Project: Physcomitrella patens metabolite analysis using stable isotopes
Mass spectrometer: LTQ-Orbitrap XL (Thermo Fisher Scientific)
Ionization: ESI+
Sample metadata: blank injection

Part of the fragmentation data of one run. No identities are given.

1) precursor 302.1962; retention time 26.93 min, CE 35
tall [50-100%]: 238.951,257.066,260.993 | medium [15-50%]: 284.175,284.987 | short [0-15%]: 190.102,243.060,255.960,267.199,278.754

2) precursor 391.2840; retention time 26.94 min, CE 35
tall [50-100%]: 149.104 | medium [15-50%]: 167.040,278.970,327.018 | short [0-15%]: 150.102,309.132,345.089,346.116,347.122,372.384

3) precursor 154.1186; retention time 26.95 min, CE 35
tall [50-100%]: 90.922,113.101,135.902 | medium [15-50%]: 68.985,71.064,126.156,137.036,145.097 | short [0-15%]: 114.135,130.021

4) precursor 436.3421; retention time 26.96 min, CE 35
tall [50-100%]: 391.065 | medium [15-50%]: 355.167,373.096 | short [0-15%]: 279.209,390.370,418.174

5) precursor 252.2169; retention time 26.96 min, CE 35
tall [50-100%]: 207.109 | short [0-15%]: 175.810,211.116,216.019,228.981,234.104,235.737

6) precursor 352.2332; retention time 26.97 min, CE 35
tall [50-100%]: 289.084,334.280 | medium [15-50%]: 113.074,123.135,156.990,270.744,279.108,306.692,311.140 | short [0-15%]: 131.007

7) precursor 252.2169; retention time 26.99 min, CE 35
tall [50-100%]: 207.139 | medium [15-50%]: 233.117 | short [0-15%]: 117.148,175.136,193.061,208.112,209.061,211.080,234.009,235.060

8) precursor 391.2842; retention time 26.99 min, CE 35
tall [50-100%]: 149.061 | medium [15-50%]: 167.092,279.022 | short [0-15%]: 260.002,328.046,345.837,350.026,373.241

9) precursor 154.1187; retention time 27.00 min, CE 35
tall [50-100%]: 109.982,113.056 | medium [15-50%]: 91.105,125.998,136.041,145.135 | short [0-15%]: 71.064,96.064,110.866,114.052

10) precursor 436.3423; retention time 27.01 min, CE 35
tall [50-100%]: 390.962 | medium [15-50%]: 355.184 | short [0-15%]: 372.190,373.138,390.240,394.922,418.225

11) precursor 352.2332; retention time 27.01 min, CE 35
tall [50-100%]: 288.871,334.146 | medium [15-50%]: 307.086,311.253,316.310,335.067 | short [0-15%]: 123.020,130.995,305.848,331.404

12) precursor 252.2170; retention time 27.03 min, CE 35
tall [50-100%]: 207.118 | short [0-15%]: 175.180,208.218,233.069,235.116

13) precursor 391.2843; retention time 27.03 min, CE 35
tall [50-100%]: 149.034 | medium [15-50%]: 166.991,259.991,278.947 | short [0-15%]: 260.916,310.148,328.348,346.268,349.735,373.149

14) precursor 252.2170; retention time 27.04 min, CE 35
tall [50-100%]: 208.107 | medium [15-50%]: 207.154,235.143 | short [0-15%]: 164.860,195.138,211.120,212.009,236.860

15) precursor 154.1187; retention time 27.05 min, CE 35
tall [50-100%]: 110.011,113.009 | medium [15-50%]: 126.022,136.181,141.936 | short [0-15%]: 71.060,92.124,94.097,94.943,110.932

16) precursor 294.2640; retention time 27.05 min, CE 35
tall [50-100%]: 249.192 | short [0-15%]: 123.137,172.893,231.203,236.143,253.081,258.082,276.164

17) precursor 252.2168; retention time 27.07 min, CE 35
tall [50-100%]: 207.129 | short [0-15%]: 208.225,235.098

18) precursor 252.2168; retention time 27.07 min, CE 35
tall [50-100%]: 208.157 | medium [15-50%]: 207.219 | short [0-15%]: 195.221,217.177,235.056

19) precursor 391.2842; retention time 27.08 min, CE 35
tall [50-100%]: 149.018 | medium [15-50%]: 166.936,260.294,279.010 | short [0-15%]: 261.091,278.157,345.247,346.061,349.834,373.082

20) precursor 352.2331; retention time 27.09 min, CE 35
tall [50-100%]: 288.704,334.174 | medium [15-50%]: 122.993,306.181,311.156 | short [0-15%]: 115.013,254.859,292.076,307.180,328.711

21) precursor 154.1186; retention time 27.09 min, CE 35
tall [50-100%]: 110.029,112.972 | medium [15-50%]: 90.884,93.933,114.010,126.093,136.083 | short [0-15%]: 93.054,96.120,127.013

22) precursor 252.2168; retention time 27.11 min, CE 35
tall [50-100%]: 207.079 | short [0-15%]: 208.194

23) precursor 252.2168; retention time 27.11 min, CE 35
tall [50-100%]: 208.128 | medium [15-50%]: 207.091 | short [0-15%]: 217.216,235.177

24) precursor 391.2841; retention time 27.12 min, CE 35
tall [50-100%]: 149.134 | medium [15-50%]: 279.115 | short [0-15%]: 167.129,259.803,328.203,345.944,372.788

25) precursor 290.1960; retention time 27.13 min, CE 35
tall [50-100%]: 226.961,244.811,272.177,272.974 | medium [15-50%]: 248.841,267.009,269.978 | short [0-15%]: 171.198,176.004,247.040

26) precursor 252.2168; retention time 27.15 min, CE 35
tall [50-100%]: 207.137 | short [0-15%]: 208.177

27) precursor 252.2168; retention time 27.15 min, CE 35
tall [50-100%]: 208.151 | short [0-15%]: 235.190

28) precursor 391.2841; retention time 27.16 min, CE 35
tall [50-100%]: 149.117 | medium [15-50%]: 166.994,279.064 | short [0-15%]: 328.021,373.036

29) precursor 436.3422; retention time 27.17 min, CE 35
tall [50-100%]: 390.945 | medium [15-50%]: 355.280,372.995 | short [0-15%]: 148.986,299.006,337.109,394.774,400.401,418.254

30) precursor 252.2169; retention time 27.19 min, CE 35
tall [50-100%]: 207.135 | short [0-15%]: 208.213,233.148

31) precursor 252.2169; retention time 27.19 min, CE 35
tall [50-100%]: 208.208 | medium [15-50%]: 207.236,235.096 | short [0-15%]: 195.070,211.072,211.927,217.269

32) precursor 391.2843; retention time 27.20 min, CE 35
tall [50-100%]: 149.071 | medium [15-50%]: 167.021,278.948 | short [0-15%]: 298.880,328.094,346.140,349.847,373.018,374.300

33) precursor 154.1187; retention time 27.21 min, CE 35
tall [50-100%]: 109.901 | medium [15-50%]: 71.039,113.073,126.082,135.899,144.949 | short [0-15%]: 92.003,94.092,98.133,114.115

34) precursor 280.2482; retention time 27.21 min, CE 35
tall [50-100%]: 265.045 | short [0-15%]: 205.937,220.117,234.204,235.034,239.141,249.206,262.071,267.123,268.294

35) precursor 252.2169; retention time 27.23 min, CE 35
tall [50-100%]: 207.106 | short [0-15%]: 208.151,233.177

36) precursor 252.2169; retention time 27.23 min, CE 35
tall [50-100%]: 208.152 | medium [15-50%]: 207.154,235.266 | short [0-15%]: 121.163,151.061,211.194,217.096

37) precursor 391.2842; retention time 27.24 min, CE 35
tall [50-100%]: 149.061 | medium [15-50%]: 167.104,278.999 | short [0-15%]: 260.084,260.777,328.342,373.204

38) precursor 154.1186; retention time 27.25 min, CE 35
tall [50-100%]: 109.906,113.027,136.103 | medium [15-50%]: 91.956,112.104,126.059,134.149 | short [0-15%]: 69.000,96.009,114.014

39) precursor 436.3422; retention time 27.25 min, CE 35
tall [50-100%]: 391.105 | medium [15-50%]: 355.192,390.275 | short [0-15%]: 169.158,337.347,344.349,373.253,418.040

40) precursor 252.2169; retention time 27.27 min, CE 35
tall [50-100%]: 207.114 | short [0-15%]: 117.062,175.010,208.064,233.094,234.126,235.085

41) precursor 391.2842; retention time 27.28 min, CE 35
tall [50-100%]: 149.017 | medium [15-50%]: 167.024,278.915 | short [0-15%]: 259.947,260.865,327.976,344.954,349.877,373.152

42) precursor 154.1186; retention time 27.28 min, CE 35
tall [50-100%]: 109.941,113.021 | medium [15-50%]: 68.993,136.111,145.079 | short [0-15%]: 57.066,71.053,94.119,96.014,132.916

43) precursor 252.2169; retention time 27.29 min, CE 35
tall [50-100%]: 208.205 | medium [15-50%]: 207.076,235.185 | short [0-15%]: 173.003,193.097,197.162,211.140,212.055,225.173,243.841

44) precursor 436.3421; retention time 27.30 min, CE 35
tall [50-100%]: 390.982 | medium [15-50%]: 355.102,390.272 | short [0-15%]: 279.002,299.074,337.229,355.737,373.168,395.129,418.028

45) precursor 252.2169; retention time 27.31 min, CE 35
tall [50-100%]: 207.091 | short [0-15%]: 117.057,174.881,195.048,205.060,208.173,211.035,233.110,234.152,235.076

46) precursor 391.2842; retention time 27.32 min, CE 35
tall [50-100%]: 149.135 | medium [15-50%]: 167.056,278.975 | short [0-15%]: 258.800,259.958,260.818,328.165,345.042,349.940,373.397

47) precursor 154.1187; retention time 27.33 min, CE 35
tall [50-100%]: 109.882,112.957 | medium [15-50%]: 112.019 | short [0-15%]: 71.048,91.005,92.950,96.133,126.041,126.942,146.047

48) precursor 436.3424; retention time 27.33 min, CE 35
tall [50-100%]: 390.907 | medium [15-50%]: 355.262 | short [0-15%]: 279.223,373.166,389.444,418.020

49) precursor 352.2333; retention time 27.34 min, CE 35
tall [50-100%]: 288.809,334.091 | medium [15-50%]: 113.117,131.085,307.160,311.034 | short [0-15%]: 115.136,125.156,155.010,254.816

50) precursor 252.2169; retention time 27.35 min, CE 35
tall [50-100%]: 207.121 | short [0-15%]: 117.105,193.202,195.092,208.113,211.160,233.131,234.137,235.160

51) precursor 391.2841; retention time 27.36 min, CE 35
tall [50-100%]: 148.991 | medium [15-50%]: 167.095,278.899 | short [0-15%]: 260.137,260.790,310.241,326.816,328.194,349.920,372.933

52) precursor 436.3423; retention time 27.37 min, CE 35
tall [50-100%]: 390.966 | medium [15-50%]: 355.353,373.047 | short [0-15%]: 166.989,329.143,354.726,372.402,390.141,399.999,417.958

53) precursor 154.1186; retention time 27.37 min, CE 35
tall [50-100%]: 113.039 | medium [15-50%]: 97.088,111.084,111.923,113.869,125.986,145.105 | short [0-15%]: 92.112,134.042,136.055

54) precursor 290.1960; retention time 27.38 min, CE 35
tall [50-100%]: 227.051,248.978,272.259,273.163 | medium [15-50%]: 169.124,245.141 | short [0-15%]: 127.009,131.068,172.125,254.909

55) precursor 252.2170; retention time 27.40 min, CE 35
tall [50-100%]: 207.069 | short [0-15%]: 117.077,175.125,195.153,205.165,208.079,209.211,211.096,233.138,235.140

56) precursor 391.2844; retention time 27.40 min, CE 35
tall [50-100%]: 149.104 | medium [15-50%]: 167.101,278.919 | short [0-15%]: 260.222,260.958,328.116,345.023,345.932,349.872,373.206

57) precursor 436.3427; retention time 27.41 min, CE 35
tall [50-100%]: 390.900 | medium [15-50%]: 355.207 | short [0-15%]: 279.259,373.228,418.192

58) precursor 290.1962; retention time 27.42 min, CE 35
tall [50-100%]: 227.124,245.122,249.090,272.052 | medium [15-50%]: 171.032,209.268,216.049,244.305,266.936,272.873

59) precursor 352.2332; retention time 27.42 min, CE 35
tall [50-100%]: 288.859,334.123 | medium [15-50%]: 307.186 | short [0-15%]: 113.130,131.095,139.046,179.080,230.127,254.936,306.171

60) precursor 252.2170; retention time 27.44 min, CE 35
tall [50-100%]: 207.138 | medium [15-50%]: 233.103,235.111 | short [0-15%]: 117.113,175.156,208.156,209.084,211.019,217.188,234.097
